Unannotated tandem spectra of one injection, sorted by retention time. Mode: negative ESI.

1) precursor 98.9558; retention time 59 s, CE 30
98.956:999
55.019:13
71.014:8

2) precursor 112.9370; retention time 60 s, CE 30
112.937:999
44.998:21
95.952:14
85.029:13
79.957:13
68.996:12

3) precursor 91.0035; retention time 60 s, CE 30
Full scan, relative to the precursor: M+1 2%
44.998:999

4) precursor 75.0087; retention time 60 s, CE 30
75.009:999
72.993:18
47.014:9

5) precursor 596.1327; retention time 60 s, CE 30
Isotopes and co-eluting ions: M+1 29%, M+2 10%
415.059:999
307.002:175
325.012:76
180.066:54
416.062:44

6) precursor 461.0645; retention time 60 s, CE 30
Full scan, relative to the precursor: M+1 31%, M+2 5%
415.059:999
307.002:268
236.001:168
325.013:130
279.991:130
251.996:130
234.994:71
298.001:69
279.006:68
189.995:62
217.119:49
180.066:45

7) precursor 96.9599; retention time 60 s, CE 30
96.960:999

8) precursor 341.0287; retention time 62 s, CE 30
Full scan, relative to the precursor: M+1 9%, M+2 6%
96.960:999

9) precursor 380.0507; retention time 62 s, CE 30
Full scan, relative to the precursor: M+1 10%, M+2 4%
96.960:999

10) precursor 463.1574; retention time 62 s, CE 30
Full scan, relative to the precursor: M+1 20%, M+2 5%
282.084:999
150.042:478

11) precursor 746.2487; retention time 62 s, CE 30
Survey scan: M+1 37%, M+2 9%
282.084:999
150.042:96

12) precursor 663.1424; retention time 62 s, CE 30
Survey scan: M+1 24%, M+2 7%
96.960:999

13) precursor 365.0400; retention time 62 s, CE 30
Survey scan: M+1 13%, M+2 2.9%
96.960:999

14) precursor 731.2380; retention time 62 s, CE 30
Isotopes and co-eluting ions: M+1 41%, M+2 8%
267.073:999
282.084:937
150.042:101

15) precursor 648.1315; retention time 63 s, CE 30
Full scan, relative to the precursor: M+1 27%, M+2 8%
96.960:999

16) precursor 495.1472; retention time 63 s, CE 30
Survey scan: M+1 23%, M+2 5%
267.073:999
135.031:91

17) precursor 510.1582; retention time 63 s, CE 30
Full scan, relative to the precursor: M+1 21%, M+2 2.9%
282.084:999
150.042:447

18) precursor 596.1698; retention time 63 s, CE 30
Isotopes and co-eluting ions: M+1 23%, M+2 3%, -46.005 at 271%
267.073:999
282.084:840
150.042:131
415.065:125
96.960:91
436.817:71
362.060:70
468.403:66
267.109:59
146.168:54

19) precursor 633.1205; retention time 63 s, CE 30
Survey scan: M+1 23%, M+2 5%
96.960:999

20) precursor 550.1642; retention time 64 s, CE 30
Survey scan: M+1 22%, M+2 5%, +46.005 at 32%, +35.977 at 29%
267.073:999
282.084:618
268.076:609
283.087:409
150.042:375
135.031:121
151.046:62

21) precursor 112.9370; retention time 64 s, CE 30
112.937:999
79.957:14
44.998:13
68.996:11
95.952:6
85.029:5

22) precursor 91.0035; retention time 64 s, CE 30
44.998:999

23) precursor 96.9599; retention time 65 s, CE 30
96.960:999

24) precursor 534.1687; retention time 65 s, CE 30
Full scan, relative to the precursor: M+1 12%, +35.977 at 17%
267.069:999
266.089:942
150.042:110
135.031:93

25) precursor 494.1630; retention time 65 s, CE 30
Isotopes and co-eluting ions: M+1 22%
266.089:999
150.042:94

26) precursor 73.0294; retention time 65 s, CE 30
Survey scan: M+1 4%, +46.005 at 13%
73.029:999
44.998:14

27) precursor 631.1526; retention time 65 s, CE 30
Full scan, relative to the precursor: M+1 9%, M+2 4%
96.960:999

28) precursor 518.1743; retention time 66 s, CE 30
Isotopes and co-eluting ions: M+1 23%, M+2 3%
251.078:999
266.089:966
150.042:101
135.031:67

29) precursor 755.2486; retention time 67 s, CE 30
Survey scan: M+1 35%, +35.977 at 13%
251.078:999

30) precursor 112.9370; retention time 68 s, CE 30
112.937:999
79.957:13
44.998:12
85.029:5

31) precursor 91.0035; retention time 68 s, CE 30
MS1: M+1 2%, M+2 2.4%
44.998:999

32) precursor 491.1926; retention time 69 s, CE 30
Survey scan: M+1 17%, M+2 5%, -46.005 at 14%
231.019:999
316.108:925
433.264:195
187.030:194
288.120:95
289.104:90
96.960:72
314.093:54
316.061:50
185.015:50

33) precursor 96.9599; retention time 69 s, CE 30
96.960:999

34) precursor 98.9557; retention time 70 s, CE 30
98.956:999
55.019:27
71.014:7
72.993:6

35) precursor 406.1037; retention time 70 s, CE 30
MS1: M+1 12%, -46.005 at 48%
231.020:999
187.030:283
145.930:177
96.960:160
185.014:108
286.141:61
89.941:42

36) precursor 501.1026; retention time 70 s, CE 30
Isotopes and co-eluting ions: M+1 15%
96.960:999

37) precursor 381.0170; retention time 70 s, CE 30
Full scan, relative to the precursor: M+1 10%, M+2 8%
96.960:999
112.937:234

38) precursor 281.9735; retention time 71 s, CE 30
281.973:999
150.042:993
152.895:261
114.056:203
200.002:139
151.026:125
201.997:112
238.155:71
213.124:40
167.082:40

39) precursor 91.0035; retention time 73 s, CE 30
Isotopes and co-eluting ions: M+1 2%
44.998:999

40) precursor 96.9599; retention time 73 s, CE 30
96.960:999

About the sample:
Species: Mus musculus
Mass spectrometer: Thermo Orbitrap Exploris 120
Study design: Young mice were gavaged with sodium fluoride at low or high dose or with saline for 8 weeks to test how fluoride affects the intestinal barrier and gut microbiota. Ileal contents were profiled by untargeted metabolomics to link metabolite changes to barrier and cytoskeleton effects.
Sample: dose: 0 mg/kg; extract: 80% methanol-water; strain: C57BL/6J; time: 8 weeks; material: ileal contents; treatment: saline control (gavage)
Study: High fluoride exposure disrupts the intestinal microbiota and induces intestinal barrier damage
